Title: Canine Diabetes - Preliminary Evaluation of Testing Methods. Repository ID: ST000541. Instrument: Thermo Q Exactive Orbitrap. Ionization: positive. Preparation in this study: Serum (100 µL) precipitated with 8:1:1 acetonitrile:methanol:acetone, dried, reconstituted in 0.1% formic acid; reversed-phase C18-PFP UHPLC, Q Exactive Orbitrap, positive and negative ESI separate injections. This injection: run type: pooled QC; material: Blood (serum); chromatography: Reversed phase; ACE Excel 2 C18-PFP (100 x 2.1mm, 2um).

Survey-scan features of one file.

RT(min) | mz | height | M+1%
11.47 | 181.0139 | 1.4e5 | -
11.47 | 429.2809 | 1.2e5 | -
11.47 | 351.2098 | 1.2e5 | -
11.48 | 91.5043 | 3.8e5 | -
11.48 | 424.3257 | 3.3e5 | 21
11.48 | 251.1803 | 1.7e5 | -
11.49 | 82.0221 | 5.4e5 | -
11.49 | 171.0052 | 1.1e5 | -
11.50 | 89.0081 | 3.1e5 | -
11.50 | 73.5316 | 1.3e5 | -
11.50 | 83.5168 | 2.0e5 | -
11.50 | 100.0289 | 1.0e5 | -
11.51 | 245.1739 | 1.2e5 | -
11.51 | 343.2942 | 1.1e5 | -
11.52 | 73.5316 | 1.7e5 | -
11.52 | 102.0645 | 1.1e5 | -
11.52 | 213.1478 | 1.1e5 | -
11.53 | 151.0750 | 3.5e5 | -
11.53 | 83.5168 | 2.0e5 | -
11.54 | 82.0221 | 4.8e5 | -
11.54 | 106.0287 | 1.6e5 | -
11.54 | 109.0416 | 2.1e5 | -
11.55 | 197.1530 | 1.5e5 | 18
11.55 | 81.5180 | 4.6e5 | -
11.56 | 169.1582 | 4.0e5 | 11
11.56 | 82.5371 | 2.5e5 | -
11.56 | 262.1768 | 1.4e5 | -
11.56 | 91.5044 | 6.1e5 | -
11.56 | 99.0138 | 1.8e5 | -
11.57 | 92.5223 | 2.5e5 | -
11.57 | 127.1114 | 1.1e5 | -
11.58 | 186.0183 | 1.3e5 | -
11.58 | 95.0444 | 2.0e5 | -
11.60 | 104.5318 | 1.4e5 | -
11.60 | 89.0081 | 2.7e5 | -
11.60 | 137.1321 | 1.4e5 | -
11.61 | 82.0221 | 5.6e5 | -
11.61 | 83.5168 | 2.0e5 | -
11.61 | 73.5315 | 1.4e5 | -
11.61 | 88.5088 | 1.0e5 | -
11.62 | 70.0124 | 5.2e5 | -
11.62 | 89.0081 | 3.0e5 | -
11.62 | 73.5316 | 1.3e5 | -
11.63 | 169.1218 | 2.2e5 | -
11.63 | 348.2734 | 2.2e5 | 21
11.63 | 214.6001 | 1.7e5 | -
11.64 | 79.0177 | 1.4e5 | -
11.64 | 83.5168 | 1.9e5 | -
11.65 | 151.0349 | 1.8e5 | -
11.65 | 213.5999 | 1.7e5 | -
11.65 | 333.2525 | 1.5e5 | -
11.65 | 226.1269 | 4.1e5 | 32
11.66 | 313.2363 | 8.7e5 | 19
11.66 | 70.0124 | 4.8e5 | -
11.66 | 73.5316 | 1.3e5 | -
11.66 | 185.1160 | 1.6e5 | -
11.67 | 225.1478 | 1.9e5 | 18
11.68 | 131.5522 | 1.4e5 | -
11.69 | 82.0220 | 4.6e5 | -
11.70 | 95.0437 | 2.9e5 | -
11.70 | 111.0507 | 1.1e5 | -
11.70 | 74.0600 | 5.5e5 | -
11.71 | 89.0080 | 3.5e5 | -
11.71 | 92.5223 | 2.4e5 | -
11.71 | 91.0242 | 1.3e5 | -
11.72 | 73.5315 | 1.3e5 | -
11.72 | 82.0221 | 4.6e5 | -
11.72 | 102.0063 | 2.7e5 | -
11.73 | 102.0629 | 1.8e5 | -
11.73 | 89.0080 | 2.7e5 | -
11.74 | 111.0510 | 1.1e5 | -
11.75 | 73.5316 | 1.3e5 | -
11.75 | 82.5371 | 2.3e5 | -
11.77 | 70.0124 | 5.3e5 | -
11.77 | 95.0437 | 2.8e5 | -
11.78 | 213.1479 | 2.1e5 | -
11.78 | 92.5031 | 1.1e5 | -
11.78 | 110.9892 | 1.1e5 | -
11.80 | 73.5316 | 1.5e5 | -
11.80 | 837.2560 | 1.4e5 | 46
11.80 | 70.0124 | 4.3e5 | -
11.80 | 83.5168 | 1.9e5 | -
11.81 | 102.0079 | 1.9e5 | -
11.81 | 88.5089 | 1.0e5 | -
11.82 | 82.5371 | 2.1e5 | -
11.83 | 79.0177 | 1.0e5 | -
11.84 | 82.0221 | 5.1e5 | -
11.84 | 89.0081 | 3.5e5 | -
11.84 | 83.5168 | 1.8e5 | -
11.84 | 92.5030 | 1.1e5 | -
11.84 | 110.9892 | 1.1e5 | -
11.86 | 209.1531 | 2.1e5 | 15
11.86 | 82.0221 | 4.5e5 | -
11.87 | 111.0511 | 1.3e5 | -
11.88 | 73.5316 | 1.2e5 | -
11.89 | 214.0890 | 3.9e5 | 11
11.89 | 79.0178 | 1.2e5 | -
11.89 | 188.0613 | 2.6e5 | 21
11.90 | 102.0066 | 2.5e5 | -
11.90 | 82.0221 | 4.5e5 | -
